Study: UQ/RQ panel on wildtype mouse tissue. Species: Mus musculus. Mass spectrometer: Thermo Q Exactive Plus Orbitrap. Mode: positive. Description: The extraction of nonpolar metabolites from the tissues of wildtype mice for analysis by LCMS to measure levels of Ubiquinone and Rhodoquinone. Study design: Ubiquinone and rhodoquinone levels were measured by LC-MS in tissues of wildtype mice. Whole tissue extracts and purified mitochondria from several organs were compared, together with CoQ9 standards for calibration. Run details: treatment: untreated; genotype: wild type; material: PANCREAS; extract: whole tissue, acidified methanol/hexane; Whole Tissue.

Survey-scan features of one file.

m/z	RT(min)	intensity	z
835.442	9.76	5.0e4	-
759.431	9.76	9.6e4	-
815.658	9.76	6.5e4	-
828.993	9.76	5.9e4	-
715.512	9.77	1.3e5	-
764.293	9.77	7.6e4	-
805.007	9.77	5.3e4	-
746.620	9.77	1.4e5	-
858.421	9.77	9.6e4	-
783.996	9.77	9.3e4	-
764.233	9.77	8.1e4	1
771.501	9.77	4.7e4	-
891.468	9.77	4.6e4	-
928.585	9.77	4.5e4	-
762.607	9.77	1.0e6	-
814.660	9.77	1.4e5	-
783.484	9.77	9.1e4	-
725.520	9.77	8.9e4	-
791.967	9.77	5.7e4	-
842.687	9.77	5.1e4	-
764.815	9.77	8.9e4	-
916.456	9.77	7.0e4	1
944.487	9.77	5.2e4	-
722.513	9.78	2.9e6	1
624.506	9.78	3.5e5	-
874.489	9.78	6.9e4	-
796.527	9.78	5.1e4	-
819.461	9.78	4.9e4	-
764.523	9.78	1.3e7	1
747.627	9.78	7.0e4	-
842.660	9.78	4.9e4	-
652.536	9.78	1.4e5	-
813.692	9.78	6.2e4	-
891.477	9.78	5.9e4	-
943.491	9.78	4.7e4	-
623.503	9.78	7.9e5	-
818.441	9.78	8.1e4	-
864.438	9.78	7.2e4	-
828.496	9.78	6.2e4	-
861.424	9.78	4.7e4	-
